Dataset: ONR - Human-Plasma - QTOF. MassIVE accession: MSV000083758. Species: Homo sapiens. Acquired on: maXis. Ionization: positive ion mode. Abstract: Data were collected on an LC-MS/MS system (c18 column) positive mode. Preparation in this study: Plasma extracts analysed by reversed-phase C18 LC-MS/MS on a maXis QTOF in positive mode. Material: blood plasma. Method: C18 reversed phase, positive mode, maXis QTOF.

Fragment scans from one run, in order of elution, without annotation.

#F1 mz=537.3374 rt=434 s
peak(537.338, 999) peak(309.128, 29) peak(190.126, 28)

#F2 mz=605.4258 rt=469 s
peak(605.427, 999) peak(317.199, 141) peak(123.046, 50) peak(433.235, 49)

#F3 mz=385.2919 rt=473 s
peak(385.293, 999) peak(324.326, 141) peak(297.282, 71) peak(325.327, 41) peak(373.226, 34)

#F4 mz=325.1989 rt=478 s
peak(186.223, 999) peak(325.200, 560) peak(72.082, 312) peak(187.228, 151)

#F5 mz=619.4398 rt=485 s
peak(540.005, 999) peak(619.441, 561) peak(477.989, 328) peak(558.017, 285) peak(393.970, 220) peak(455.987, 197) peak(475.993, 145) peak(415.974, 116) peak(413.976, 114) peak(541.009, 100) peak(331.951, 89) peak(457.984, 71) peak(289.945, 70) peak(351.958, 70) peak(269.938, 45) peak(353.954, 42) peak(478.987, 41) peak(290.928, 39)

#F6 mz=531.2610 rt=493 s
peak(531.261, 999) peak(361.233, 42) peak(375.170, 22) peak(529.355, 15) peak(319.110, 14) peak(515.246, 13) peak(267.118, 13) peak(123.043, 12) peak(362.235, 11) peak(285.180, 11) peak(197.080, 10) peak(263.051, 8) peak(179.062, 8) peak(529.284, 8) peak(271.111, 8) peak(431.234, 7) peak(193.083, 7) peak(432.239, 7)

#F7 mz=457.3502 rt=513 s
peak(457.350, 999) peak(345.236, 145) peak(343.218, 112) peak(344.231, 38) peak(125.062, 31)

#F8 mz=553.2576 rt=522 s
peak(550.628, 999) peak(553.257, 593) peak(551.632, 485) peak(298.347, 43) peak(419.184, 33) peak(551.313, 25) peak(123.042, 24) peak(361.231, 20)

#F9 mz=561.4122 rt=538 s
peak(559.131, 999) peak(561.415, 424) peak(559.420, 192) peak(339.250, 129) peak(282.274, 103) peak(559.514, 89) peak(281.171, 81) peak(559.373, 79) peak(123.044, 71) peak(80.950, 58) peak(191.026, 56) peak(223.096, 54) peak(310.308, 52)

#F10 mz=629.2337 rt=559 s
peak(331.103, 999) peak(343.104, 321) peak(332.104, 191) peak(344.105, 109) peak(629.231, 59)

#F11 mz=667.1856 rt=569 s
peak(631.168, 999) peak(331.102, 580) peak(632.168, 473) peak(311.295, 281) peak(343.103, 242) peak(664.434, 171) peak(332.106, 163) peak(664.939, 142) peak(665.426, 136) peak(603.161, 125) peak(629.233, 109) peak(633.182, 100) peak(650.183, 90) peak(312.296, 81) peak(639.187, 79) peak(629.178, 74) peak(649.180, 74) peak(283.263, 67)

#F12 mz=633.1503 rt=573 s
peak(633.149, 999) peak(357.067, 102) peak(355.067, 56) peak(223.063, 53) peak(224.064, 52) peak(300.066, 42) peak(356.071, 37) peak(225.060, 37) peak(285.012, 36) peak(287.008, 32) peak(301.063, 26) peak(286.004, 26) peak(137.058, 23) peak(358.068, 23) peak(343.015, 20) peak(360.033, 19) peak(372.101, 19) peak(373.093, 18)

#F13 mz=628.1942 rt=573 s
peak(355.069, 999) peak(331.103, 554) peak(223.064, 504) peak(356.071, 432) peak(299.062, 432) peak(285.009, 280) peak(281.049, 225) peak(225.043, 202) peak(357.066, 191) peak(267.001, 176) peak(359.029, 158) peak(343.105, 157) peak(371.101, 152) peak(224.066, 109) peak(372.104, 108) peak(341.022, 104) peak(300.066, 103) peak(73.048, 101)

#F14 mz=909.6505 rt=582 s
peak(909.648, 999)

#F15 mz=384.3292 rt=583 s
peak(384.328, 999) peak(123.042, 111) peak(92.054, 76) peak(255.121, 51) peak(105.072, 47) peak(74.042, 46)

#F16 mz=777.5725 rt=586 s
peak(777.570, 999) peak(284.816, 42) peak(237.111, 34) peak(193.081, 30)

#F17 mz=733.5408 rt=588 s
peak(733.544, 999) peak(107.086, 40) peak(123.042, 39) peak(275.125, 36)

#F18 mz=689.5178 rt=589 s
peak(689.515, 999) peak(184.887, 48) peak(221.110, 37) peak(253.144, 33) peak(271.135, 30) peak(190.904, 29) peak(153.058, 28)

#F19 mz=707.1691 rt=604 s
peak(707.168, 999) peak(357.068, 102) peak(355.068, 81) peak(223.064, 59) peak(361.021, 46) peak(356.071, 46) peak(371.098, 37) peak(373.101, 36) peak(281.050, 35) peak(299.061, 33) peak(301.059, 32) peak(358.070, 32) peak(225.057, 30) peak(359.026, 28) peak(285.013, 26) peak(286.010, 22) peak(362.027, 20) peak(431.087, 20)

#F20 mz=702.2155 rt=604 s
peak(355.069, 999) peak(223.064, 548) peak(299.061, 455) peak(359.028, 365) peak(285.010, 347) peak(356.069, 332) peak(371.100, 306) peak(225.043, 238) peak(357.067, 234) peak(281.052, 218) peak(429.089, 212) peak(341.018, 211) peak(430.088, 162) peak(224.064, 132) peak(300.061, 131) peak(360.029, 127) peak(267.000, 100) peak(372.098, 99)

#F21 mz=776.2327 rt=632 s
peak(355.071, 999) peak(359.028, 443) peak(299.062, 440) peak(371.102, 384) peak(429.087, 371) peak(356.070, 357) peak(223.064, 319) peak(281.052, 221) peak(357.068, 197) peak(285.011, 177) peak(341.017, 175) peak(297.081, 166) peak(372.106, 151) peak(430.088, 122) peak(300.063, 119) peak(266.999, 111) peak(445.122, 108) peak(373.094, 95)

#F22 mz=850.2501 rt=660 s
peak(355.070, 999) peak(371.100, 326) peak(429.087, 303) peak(359.028, 255) peak(356.069, 249) peak(223.064, 212) peak(299.063, 195) peak(357.067, 179) peak(281.050, 176) peak(285.010, 135) peak(341.019, 128) peak(445.120, 121) peak(430.091, 116) peak(297.081, 94) peak(372.102, 82) peak(300.060, 78) peak(360.031, 77) peak(225.043, 75)

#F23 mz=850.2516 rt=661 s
peak(355.069, 999) peak(371.101, 329) peak(356.071, 279) peak(299.063, 245) peak(429.088, 232) peak(359.029, 228) peak(357.066, 210) peak(223.064, 182) peak(281.052, 137) peak(341.016, 132) peak(445.126, 117) peak(285.011, 105) peak(372.101, 98) peak(300.066, 89) peak(430.093, 87) peak(73.048, 84) peak(360.033, 75) peak(149.044, 59)

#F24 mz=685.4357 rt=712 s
peak(685.435, 999)

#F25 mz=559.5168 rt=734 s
peak(559.518, 999) peak(181.085, 62) peak(123.042, 62) peak(221.116, 59) peak(209.080, 47) peak(557.414, 45) peak(197.079, 39) peak(195.098, 37) peak(237.111, 37) peak(557.286, 36) peak(193.087, 35) peak(223.094, 32) peak(557.370, 28) peak(239.087, 27) peak(235.131, 26) peak(295.150, 26) peak(239.126, 25) peak(325.161, 25)

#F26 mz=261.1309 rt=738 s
peak(261.131, 999) peak(161.097, 73) peak(189.091, 70) peak(259.118, 51) peak(206.118, 49) peak(103.013, 46)

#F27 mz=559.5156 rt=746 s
peak(559.516, 999) peak(197.079, 101) peak(137.055, 68) peak(181.084, 68) peak(237.108, 62) peak(123.041, 50) peak(90.976, 50) peak(309.130, 50) peak(209.077, 45) peak(182.087, 44) peak(295.149, 44) peak(193.082, 44) peak(163.002, 43) peak(195.104, 40) peak(353.163, 38) peak(267.120, 38) peak(283.118, 37) peak(557.477, 37)

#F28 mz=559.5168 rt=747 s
peak(559.519, 999) peak(123.040, 98) peak(181.085, 66) peak(237.111, 59) peak(195.100, 58) peak(197.076, 49) peak(191.031, 48) peak(557.433, 47) peak(179.104, 45) peak(193.084, 42) peak(557.296, 42) peak(117.959, 35) peak(557.502, 35) peak(138.065, 35) peak(162.998, 32) peak(211.093, 31) peak(399.194, 29) peak(225.084, 28)

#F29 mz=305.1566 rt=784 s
peak(305.157, 999) peak(303.141, 238) peak(212.239, 133) peak(80.949, 77) peak(91.053, 58) peak(167.993, 49)

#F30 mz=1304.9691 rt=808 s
peak(701.961, 999) peak(703.959, 548) peak(683.952, 238) peak(711.956, 229) peak(702.964, 181) peak(1304.973, 157) peak(685.949, 106) peak(713.953, 75) peak(704.954, 45) peak(266.907, 36)
